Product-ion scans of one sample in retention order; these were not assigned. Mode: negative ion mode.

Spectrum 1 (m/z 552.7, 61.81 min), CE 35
• 456.3 Th, 100
• 221.8 Th, 78
• 535.2 Th, 53
• 516.1 Th, 27
• 484.7 Th, 17
• 204.0 Th, 14
• 506.4 Th, 13
• 457.3 Th, 13
• 543.2 Th, 12
• 454.5 Th, 10
• 516.8 Th, 8
• 368.6 Th, 8
• 220.9 Th, 7
• 532.7 Th, 6
• 478.4 Th, 6
• 495.7 Th, 5
• 524.5 Th, 5
• 329.4 Th, 5
• 481.6 Th, 5
• 534.2 Th, 5
• 514.2 Th, 4
• 222.7 Th, 4
• 468.8 Th, 4
• 545.3 Th, 3
• 544.0 Th, 3
• 463.0 Th, 2
• 307.0 Th, 2
• 372.3 Th, 2

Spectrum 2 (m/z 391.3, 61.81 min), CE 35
• 345.3 Th, 100
• 373.0 Th, 32
• 346.9 Th, 21
• 327.4 Th, 19
• 337.5 Th, 9
• 357.4 Th, 9
• 329.1 Th, 8
• 373.6 Th, 8
• 355.2 Th, 7
• 289.3 Th, 6
• 333.4 Th, 6
• 348.5 Th, 6
• 293.2 Th, 3
• 302.5 Th, 2
• 356.2 Th, 2
• 231.1 Th, 2
• 329.8 Th, 2
• 257.1 Th, 2
• 315.6 Th, 2
• 317.1 Th, 2
• 123.2 Th, 2
• 353.2 Th, 2
• 301.1 Th, 1
• 331.1 Th, 1
• 375.7 Th, 1
• 188.6 Th, 1
• 347.5 Th, 1
• 154.9 Th, 1

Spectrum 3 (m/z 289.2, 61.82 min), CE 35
• 271.2 Th, 100
• 273.3 Th, 3
• 174.8 Th, 2
• 255.4 Th, 1
• 162.9 Th, 1

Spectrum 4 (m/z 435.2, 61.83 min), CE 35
• 389.2 Th, 100
• 417.1 Th, 52
• 335.5 Th, 50
• 391.5 Th, 41
• 340.0 Th, 34
• 418.1 Th, 28
• 399.2 Th, 27
• 372.2 Th, 23
• 336.9 Th, 21
• 338.8 Th, 18
• 371.1 Th, 16
• 400.3 Th, 16
• 203.2 Th, 14
• 275.8 Th, 14
• 363.3 Th, 12
• 259.2 Th, 10
• 387.3 Th, 10
• 201.2 Th, 10
• 380.9 Th, 10
• 329.3 Th, 9
• 283.2 Th, 9
• 377.4 Th, 9
• 306.2 Th, 8
• 390.1 Th, 8
• 290.0 Th, 8
• 403.4 Th, 8
• 289.2 Th, 6
• 348.7 Th, 4

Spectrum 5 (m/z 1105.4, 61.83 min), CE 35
• 1071.9 Th, 100
• 1086.4 Th, 91
• 1046.2 Th, 71
• 1087.1 Th, 61
• 1095.9 Th, 43
• 1097.6 Th, 41
• 1085.1 Th, 30
• 1102.7 Th, 23

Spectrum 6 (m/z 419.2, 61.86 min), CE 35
• 373.3 Th, 100
• 355.2 Th, 59
• 372.7 Th, 25
• 384.2 Th, 20
• 401.0 Th, 20
• 399.4 Th, 16
• 374.2 Th, 11
• 375.5 Th, 7
• 304.1 Th, 7
• 345.2 Th, 6
• 274.8 Th, 5
• 380.6 Th, 5
• 330.9 Th, 4
• 284.1 Th, 4
• 418.9 Th, 4
• 351.0 Th, 4
• 305.1 Th, 3
• 382.5 Th, 3
• 327.2 Th, 3
• 408.9 Th, 3
• 409.6 Th, 3
• 203.1 Th, 2
• 333.5 Th, 2
• 415.6 Th, 1
• 367.6 Th, 1

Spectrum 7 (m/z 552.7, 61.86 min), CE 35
• 456.2 Th, 100
• 221.9 Th, 59
• 516.6 Th, 30
• 534.9 Th, 16
• 203.9 Th, 15
• 514.7 Th, 13
• 457.4 Th, 11
• 454.4 Th, 10
• 506.6 Th, 9
• 535.7 Th, 8
• 201.8 Th, 8
• 505.9 Th, 7
• 420.2 Th, 6
• 508.3 Th, 5
• 485.4 Th, 5
• 484.2 Th, 5
• 495.9 Th, 5
• 220.0 Th, 4
• 404.1 Th, 4
• 517.4 Th, 3
• 422.0 Th, 3
• 479.1 Th, 3
• 269.1 Th, 2
• 444.4 Th, 2
• 223.2 Th, 2
• 352.0 Th, 2
• 533.3 Th, 1
• 473.4 Th, 1

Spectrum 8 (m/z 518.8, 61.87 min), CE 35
• 482.2 Th, 100
• 456.4 Th, 41
• 472.4 Th, 31
• 455.5 Th, 17
• 473.1 Th, 12
• 412.2 Th, 12
• 446.4 Th, 11
• 483.2 Th, 11
• 501.5 Th, 7
• 400.2 Th, 6
• 491.6 Th, 6
• 500.3 Th, 6
• 399.4 Th, 5
• 423.2 Th, 5
• 475.2 Th, 4
• 173.2 Th, 3
• 444.5 Th, 3
• 261.1 Th, 3
• 265.2 Th, 2
• 375.2 Th, 1

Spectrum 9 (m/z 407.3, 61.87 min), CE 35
• 311.1 Th, 100
• 361.3 Th, 58
• 389.3 Th, 55
• 343.4 Th, 25
• 312.0 Th, 20
• 293.0 Th, 19
• 370.9 Th, 14
• 372.1 Th, 8
• 390.2 Th, 8
• 329.2 Th, 5
• 359.6 Th, 4
• 327.6 Th, 3
• 271.1 Th, 3
• 308.9 Th, 3
• 340.0 Th, 3
• 339.1 Th, 3
• 399.1 Th, 2
• 287.3 Th, 2
• 294.0 Th, 2
• 379.8 Th, 2
• 342.4 Th, 1
• 365.9 Th, 1
• 159.0 Th, 1
• 391.7 Th, 1

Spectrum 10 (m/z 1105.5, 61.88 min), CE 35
• 1087.2 Th, 100
• 644.4 Th, 72
• 1057.1 Th, 65
• 1085.7 Th, 57
• 794.1 Th, 47
• 1086.3 Th, 45

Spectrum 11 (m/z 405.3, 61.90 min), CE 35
• 359.3 Th, 100
• 341.4 Th, 30
• 387.2 Th, 10
• 396.4 Th, 3
• 385.1 Th, 3
• 369.3 Th, 2
• 370.3 Th, 2
• 345.3 Th, 2
• 361.5 Th, 2
• 187.1 Th, 2
• 367.3 Th, 2
• 215.1 Th, 2
• 307.0 Th, 1
• 351.5 Th, 1
• 377.3 Th, 1
• 342.5 Th, 1
• 376.6 Th, 1
• 201.2 Th, 1

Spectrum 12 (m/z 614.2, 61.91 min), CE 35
• 596.5 Th, 100
• 569.0 Th, 70
• 551.2 Th, 68
• 341.9 Th, 52
• 578.2 Th, 52
• 593.3 Th, 51
• 570.4 Th, 51
• 572.7 Th, 31
• 551.8 Th, 30
• 546.8 Th, 26
• 485.8 Th, 19
• 517.3 Th, 17
• 545.8 Th, 16
• 493.5 Th, 15
• 547.5 Th, 14
• 567.9 Th, 13
• 525.6 Th, 13
• 534.0 Th, 12
• 539.4 Th, 12
• 550.0 Th, 11
• 215.1 Th, 5
• 584.8 Th, 5

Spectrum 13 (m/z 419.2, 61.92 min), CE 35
• 373.3 Th, 100
• 355.2 Th, 36
• 401.3 Th, 16
• 375.5 Th, 14
• 337.3 Th, 10
• 403.1 Th, 8
• 384.2 Th, 5
• 381.2 Th, 4
• 402.0 Th, 4
• 347.9 Th, 4
• 229.3 Th, 3
• 305.1 Th, 3
• 243.0 Th, 2
• 417.0 Th, 2
• 391.3 Th, 2
• 376.7 Th, 2
• 269.3 Th, 2
• 352.8 Th, 1
• 399.3 Th, 1
• 390.0 Th, 1
• 400.2 Th, 1
• 258.4 Th, 1
• 295.2 Th, 1

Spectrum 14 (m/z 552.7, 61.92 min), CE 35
• 456.3 Th, 100
• 221.9 Th, 100
• 514.3 Th, 20
• 534.7 Th, 19
• 516.1 Th, 19
• 507.0 Th, 17
• 508.9 Th, 17
• 529.6 Th, 17
• 511.5 Th, 13
• 506.2 Th, 11
• 230.9 Th, 10
• 166.8 Th, 10
• 457.3 Th, 9
• 380.3 Th, 8
• 301.2 Th, 8
• 538.8 Th, 7
• 533.4 Th, 7
• 204.2 Th, 7
• 443.2 Th, 6
• 220.0 Th, 6
• 543.4 Th, 6
• 517.4 Th, 5
• 544.6 Th, 5
• 527.7 Th, 3
• 536.1 Th, 3
• 535.4 Th, 3
• 484.1 Th, 1

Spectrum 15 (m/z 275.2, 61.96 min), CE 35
• 257.1 Th, 100
• 259.2 Th, 2

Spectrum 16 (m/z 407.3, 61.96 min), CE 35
• 311.0 Th, 100
• 389.2 Th, 64
• 361.2 Th, 37
• 343.3 Th, 23
• 372.2 Th, 11
• 293.0 Th, 8
• 312.0 Th, 6
• 371.1 Th, 6
• 332.8 Th, 4
• 339.0 Th, 4
• 370.4 Th, 3
• 345.4 Th, 3
• 315.0 Th, 3
• 329.6 Th, 3
• 259.1 Th, 3
• 294.1 Th, 2
• 390.0 Th, 2
• 398.1 Th, 2
• 363.0 Th, 1
• 181.1 Th, 1
• 325.4 Th, 1

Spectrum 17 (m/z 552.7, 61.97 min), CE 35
• 221.9 Th, 100
• 456.3 Th, 78
• 506.5 Th, 34
• 454.2 Th, 18
• 223.0 Th, 17
• 220.0 Th, 15
• 507.4 Th, 14
• 534.4 Th, 14
• 457.4 Th, 12
• 516.0 Th, 12
• 508.8 Th, 11
• 514.1 Th, 10
• 203.9 Th, 9
• 535.2 Th, 8
• 549.5 Th, 8
• 478.5 Th, 7
• 517.2 Th, 6
• 416.2 Th, 6
• 537.9 Th, 4
• 167.1 Th, 4
• 309.9 Th, 4
• 552.9 Th, 3
• 411.4 Th, 3
• 468.1 Th, 3
• 522.2 Th, 2
• 284.4 Th, 2

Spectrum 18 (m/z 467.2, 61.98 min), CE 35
• 420.5 Th, 100
• 421.6 Th, 56
• 448.6 Th, 49
• 443.9 Th, 46
• 371.3 Th, 39
• 429.9 Th, 31
• 426.5 Th, 27
• 424.3 Th, 27
• 238.7 Th, 24
• 283.2 Th, 23
• 379.2 Th, 23
• 384.7 Th, 20
• 432.6 Th, 19
• 466.9 Th, 19
• 393.1 Th, 19
• 440.3 Th, 19
• 365.5 Th, 16
• 399.2 Th, 15
• 382.9 Th, 15
• 293.1 Th, 15
• 405.6 Th, 13
• 377.2 Th, 13
• 449.4 Th, 12
• 423.7 Th, 12
• 450.1 Th, 11
• 447.4 Th, 11
• 321.1 Th, 11
• 264.8 Th, 10

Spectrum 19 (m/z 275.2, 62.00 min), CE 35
• 257.3 Th, 100
• 259.2 Th, 6
• 230.9 Th, 2

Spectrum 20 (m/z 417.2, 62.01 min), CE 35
• 371.0 Th, 100
• 353.3 Th, 56
• 399.1 Th, 47
• 373.3 Th, 14
• 371.8 Th, 13
• 332.0 Th, 11
• 275.1 Th, 11
• 382.1 Th, 11
• 416.9 Th, 10
• 348.9 Th, 10
• 335.4 Th, 9
• 343.1 Th, 7
• 374.0 Th, 7
• 408.5 Th, 6
• 380.4 Th, 6
• 362.0 Th, 5
• 374.8 Th, 5
• 359.3 Th, 5
• 271.3 Th, 5
• 257.1 Th, 5
• 261.1 Th, 4
• 376.0 Th, 4
• 284.3 Th, 4
• 323.3 Th, 4
• 402.1 Th, 4
• 293.5 Th, 4
• 322.0 Th, 3
• 339.5 Th, 3

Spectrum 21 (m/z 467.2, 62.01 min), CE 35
• 448.9 Th, 100
• 420.4 Th, 100
• 421.4 Th, 95
• 450.5 Th, 61
• 432.2 Th, 48
• 406.1 Th, 40
• 467.3 Th, 38
• 408.9 Th, 36
• 402.8 Th, 34
• 371.1 Th, 33
• 449.5 Th, 32
• 389.7 Th, 31
• 403.4 Th, 30
• 407.6 Th, 29
• 382.2 Th, 28
• 423.1 Th, 22
• 387.0 Th, 18
• 395.2 Th, 16
• 404.0 Th, 15
• 427.9 Th, 14
• 289.0 Th, 13
• 446.5 Th, 13
• 407.0 Th, 13
• 398.7 Th, 12
• 429.2 Th, 11
• 424.4 Th, 10
• 395.9 Th, 6
• 379.2 Th, 5

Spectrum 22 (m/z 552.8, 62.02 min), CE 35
• 221.8 Th, 100
• 456.1 Th, 48
• 203.8 Th, 41
• 457.1 Th, 37
• 535.0 Th, 22
• 516.3 Th, 20
• 517.0 Th, 16
• 220.1 Th, 16
• 454.1 Th, 15
• 514.3 Th, 13
• 378.3 Th, 11
• 508.4 Th, 10
• 203.1 Th, 9
• 365.8 Th, 9
• 534.4 Th, 9
• 400.0 Th, 6
• 505.9 Th, 6
• 522.7 Th, 6
• 499.1 Th, 5
• 484.6 Th, 5
• 506.6 Th, 5
• 553.0 Th, 5
• 462.9 Th, 5
• 417.3 Th, 5
• 453.1 Th, 4
• 507.5 Th, 4
• 489.3 Th, 4
• 509.5 Th, 4

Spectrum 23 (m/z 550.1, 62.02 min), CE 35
• 454.3 Th, 100
• 219.9 Th, 71
• 514.3 Th, 42
• 202.0 Th, 16
• 504.5 Th, 15
• 530.1 Th, 11
• 518.7 Th, 11
• 465.0 Th, 11
• 549.9 Th, 9
• 531.5 Th, 9
• 503.6 Th, 8
• 482.1 Th, 8
• 532.8 Th, 7
• 505.8 Th, 6
• 494.1 Th, 5
• 479.8 Th, 5
• 414.0 Th, 4
• 250.9 Th, 4
• 492.2 Th, 4
• 458.0 Th, 3
• 334.1 Th, 3
• 166.8 Th, 3
• 511.8 Th, 3
• 368.2 Th, 3
• 419.2 Th, 2
• 489.3 Th, 2
• 466.9 Th, 2
• 478.0 Th, 1

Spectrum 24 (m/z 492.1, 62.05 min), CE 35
• 456.3 Th, 100
• 454.3 Th, 41
• 445.4 Th, 35
• 455.3 Th, 24
• 446.4 Th, 7
• 407.1 Th, 6
• 483.4 Th, 4
• 474.3 Th, 3
• 391.4 Th, 2
• 478.0 Th, 2
• 397.0 Th, 1

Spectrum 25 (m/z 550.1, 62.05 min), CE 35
• 220.0 Th, 100
• 454.3 Th, 92
• 514.2 Th, 41
• 532.9 Th, 10
• 279.2 Th, 8
• 503.9 Th, 8
• 465.2 Th, 6
• 201.8 Th, 6
• 466.3 Th, 5
• 482.6 Th, 4
• 478.1 Th, 4
• 531.7 Th, 4
• 446.1 Th, 4
• 329.9 Th, 4
• 363.6 Th, 4
• 512.1 Th, 3
• 535.8 Th, 2
• 474.0 Th, 2
• 449.3 Th, 2
• 492.7 Th, 2
• 167.1 Th, 2
• 456.8 Th, 2
• 370.3 Th, 2
• 404.0 Th, 2
• 447.8 Th, 1

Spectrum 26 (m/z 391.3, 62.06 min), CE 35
• 345.1 Th, 100
• 373.3 Th, 39
• 327.4 Th, 16
• 355.4 Th, 7
• 346.1 Th, 6
• 317.0 Th, 5
• 357.5 Th, 5
• 312.2 Th, 4
• 315.2 Th, 3
• 348.1 Th, 3
• 237.1 Th, 3
• 356.2 Th, 3
• 322.8 Th, 3
• 333.6 Th, 3
• 185.4 Th, 3
• 371.4 Th, 3
• 374.3 Th, 2
• 329.0 Th, 2
• 291.3 Th, 2
• 255.1 Th, 2
• 299.2 Th, 2
• 335.1 Th, 2
• 295.2 Th, 2
• 331.3 Th, 1
• 215.2 Th, 1
• 200.9 Th, 1
• 354.0 Th, 1
• 304.2 Th, 1

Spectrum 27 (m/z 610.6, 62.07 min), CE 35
• 553.1 Th, 100
• 592.0 Th, 95
• 424.1 Th, 82
• 526.3 Th, 81
• 262.0 Th, 63
• 591.1 Th, 49
• 280.2 Th, 48
• 563.9 Th, 45
• 610.8 Th, 41
• 221.8 Th, 40
• 514.1 Th, 37
• 573.4 Th, 35
• 565.3 Th, 35
• 569.0 Th, 35
• 274.1 Th, 34
• 603.0 Th, 33
• 396.3 Th, 32
• 538.3 Th, 32
• 302.1 Th, 28
• 567.5 Th, 23
• 549.1 Th, 17
• 442.3 Th, 15
• 524.0 Th, 15
• 587.3 Th, 11
• 566.5 Th, 9

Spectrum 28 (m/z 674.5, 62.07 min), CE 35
• 656.3 Th, 100
• 567.8 Th, 88
• 617.0 Th, 81
• 628.7 Th, 62
• 611.7 Th, 48
• 374.4 Th, 48
• 578.2 Th, 38
• 606.6 Th, 35
• 666.1 Th, 34
• 584.2 Th, 28
• 617.8 Th, 28
• 638.2 Th, 23
• 631.2 Th, 22
• 533.0 Th, 21
• 650.0 Th, 20
• 591.4 Th, 20
• 629.4 Th, 19
• 226.2 Th, 18
• 657.0 Th, 17
• 531.7 Th, 8
• 560.5 Th, 6

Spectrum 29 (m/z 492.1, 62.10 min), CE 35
• 456.3 Th, 100
• 445.4 Th, 44
• 454.4 Th, 43
• 455.2 Th, 22
• 446.3 Th, 16
• 453.8 Th, 9
• 407.1 Th, 5
• 401.6 Th, 3
• 403.9 Th, 3
• 448.8 Th, 2
• 402.3 Th, 2
• 474.6 Th, 2
• 431.9 Th, 2
• 429.4 Th, 2
• 464.7 Th, 1
• 473.8 Th, 1
• 160.1 Th, 1
• 472.9 Th, 1
• 447.4 Th, 1
• 384.3 Th, 1

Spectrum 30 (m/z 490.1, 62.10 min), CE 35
• 454.3 Th, 100
• 452.4 Th, 3
• 444.2 Th, 3
• 443.4 Th, 2
• 201.0 Th, 1
• 455.3 Th, 1
• 473.3 Th, 1
• 445.3 Th, 1
• 416.1 Th, 1
• 480.7 Th, 1
• 400.4 Th, 1

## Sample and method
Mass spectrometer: LTQ-FT (Thermo Fisher Scientific)
Sample: blank or medium control
Project: LC-MS analysis of parsley
Accession: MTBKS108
